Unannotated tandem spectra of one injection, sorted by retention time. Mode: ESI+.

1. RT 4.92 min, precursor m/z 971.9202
509.1862 (9), 565.2650 (7), 621.3143 (100), 622.3123 (54), 623.3130 (6), 638.3381 (37), 639.3233 (9), 683.2432 (12), 684.2335 (14), 685.2263 (24), 918.6392 (5)

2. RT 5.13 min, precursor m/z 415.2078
85.0652 (5), 119.0853 (16), 151.0748 (17), 177.0905 (8), 191.1095 (5), 239.2367 (6), 303.0836 (7), 341.3048 (24), 354.3689 (5), 355.3735 (5), 359.3159 (6), 397.3567 (5), 398.2906 (4), 415.2088 (100)

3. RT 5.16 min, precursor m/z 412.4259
59.0625 (92), 87.0455 (10), 217.0160 (12), 232.9871 (11), 310.9628 (9), 311.0161 (17), 352.0429 (15), 354.3730 (10), 367.2800 (12), 367.3716 (13), 395.2652 (70), 395.3126 (10), 395.3490 (12), 412.4256 (100)

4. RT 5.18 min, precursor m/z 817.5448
163.1117 (6), 179.1070 (6), 219.1742 (26), 364.1879 (6), 470.2303 (11), 526.2920 (10), 576.2750 (13), 632.3350 (16), 688.3987 (62), 713.4950 (5), 744.4628 (27), 757.5339 (4), 800.5272 (17), 817.5490 (100)

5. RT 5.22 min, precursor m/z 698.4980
514.4622 (13), 515.4644 (56), 638.4521 (13), 639.4572 (100)

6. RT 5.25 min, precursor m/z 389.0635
116.9683 (27), 134.9777 (4), 195.0363 (100), 371.0573 (20), 389.0663 (6)

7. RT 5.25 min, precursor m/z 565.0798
195.0358 (31), 311.0010 (5), 329.0110 (14), 371.0541 (100)

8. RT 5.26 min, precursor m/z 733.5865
184.0733 (29), 675.5455 (100), 733.5874 (29)

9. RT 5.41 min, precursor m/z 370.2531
102.9271 (6), 104.1060 (6), 118.9186 (17), 160.0792 (8), 162.9463 (69), 166.0638 (10), 222.0144 (26), 262.2498 (45), 262.2697 (10), 325.3283 (15), 325.3443 (11), 353.2007 (11), 361.2575 (100)

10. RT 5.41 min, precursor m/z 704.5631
184.0732 (23), 185.0763 (11), 186.0777 (8), 187.0819 (1), 704.5689 (100)

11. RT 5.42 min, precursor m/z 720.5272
184.0750 (3), 415.1871 (3), 461.7887 (5), 500.4786 (6), 518.4867 (3), 518.5060 (4), 621.3458 (45), 680.4358 (3), 690.9999 (7), 720.5358 (100)

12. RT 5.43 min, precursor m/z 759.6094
184.0733 (25), 701.5584 (100)

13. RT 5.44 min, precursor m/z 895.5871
184.0726 (20), 701.5578 (100), 895.5854 (21)

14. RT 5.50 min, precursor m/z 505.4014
59.0628 (38), 391.3406 (6), 427.3496 (3), 444.9716 (3), 470.3690 (9), 505.3984 (100)

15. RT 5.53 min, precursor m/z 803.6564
184.0739 (25), 219.1784 (2), 350.1744 (3), 704.5287 (2), 723.5470 (2), 741.5011 (4), 743.4731 (5), 744.4533 (1), 744.4845 (2), 785.5831 (2), 786.4897 (4), 786.5208 (7), 801.5605 (2), 803.6612 (100)

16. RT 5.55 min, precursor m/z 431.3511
116.9684 (5), 151.0753 (4), 165.0537 (1), 165.0890 (3), 166.0938 (2), 167.0695 (13), 193.0865 (2), 195.0357 (14), 207.1027 (3), 237.0832 (23), 333.2402 (1), 403.3577 (2), 413.3449 (2), 431.3560 (100)

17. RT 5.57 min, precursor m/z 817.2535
59.0637 (10), 184.0734 (5), 219.1750 (7), 220.1765 (3), 233.1915 (3), 564.3428 (3), 582.3726 (2), 675.1090 (2), 688.4017 (2), 744.4535 (3), 758.4234 (8), 759.5721 (4), 800.5615 (6), 817.2587 (100)

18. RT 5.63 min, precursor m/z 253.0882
59.0631 (40), 116.9683 (61), 134.9783 (6), 195.0360 (100), 253.0886 (13)

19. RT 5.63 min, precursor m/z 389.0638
116.9679 (24), 195.0362 (100), 371.0550 (19), 389.0657 (7)

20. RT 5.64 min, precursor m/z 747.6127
184.0737 (41), 689.5633 (88), 729.6118 (6), 747.6050 (100)

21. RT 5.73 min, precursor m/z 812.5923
184.0735 (19), 219.1744 (4), 754.5349 (100), 812.5952 (33)

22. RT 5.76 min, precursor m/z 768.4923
162.9552 (1), 184.0724 (12), 328.2844 (1), 547.4748 (3), 574.3333 (2), 585.4234 (1), 709.4188 (13), 709.4713 (1), 733.5239 (2), 766.0145 (1), 768.4896 (100)

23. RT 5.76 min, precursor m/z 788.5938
184.0732 (13), 730.5394 (100), 788.5935 (20)

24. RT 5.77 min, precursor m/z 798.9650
184.0711 (100), 730.5341 (48), 730.5569 (72), 754.5309 (24), 781.6161 (25)

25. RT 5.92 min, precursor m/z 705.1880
184.0739 (100), 185.0769 (21), 186.0780 (5)

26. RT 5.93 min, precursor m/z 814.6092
184.0738 (13), 756.5541 (100), 814.6046 (16)

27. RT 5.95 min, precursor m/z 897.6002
184.0738 (18), 703.5756 (100), 897.6022 (18)

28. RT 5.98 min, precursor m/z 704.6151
125.0005 (5), 184.0737 (100), 185.0767 (39), 686.5679 (9), 702.3129 (5)

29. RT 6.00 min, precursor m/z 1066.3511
184.0743 (28), 542.4919 (10), 543.4988 (4), 666.4818 (21), 667.4803 (7), 703.5754 (100), 704.5789 (48), 705.5668 (8), 725.5521 (78), 726.5627 (38), 1006.4938 (5), 1066.3453 (67)

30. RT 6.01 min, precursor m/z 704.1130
184.0731 (100), 185.0762 (5)

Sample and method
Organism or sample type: Homo sapiens
Material: serum
Method: positive mode
Time: 3 months
Clinical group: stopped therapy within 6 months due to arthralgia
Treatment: aromatase inhibitor therapy
Title: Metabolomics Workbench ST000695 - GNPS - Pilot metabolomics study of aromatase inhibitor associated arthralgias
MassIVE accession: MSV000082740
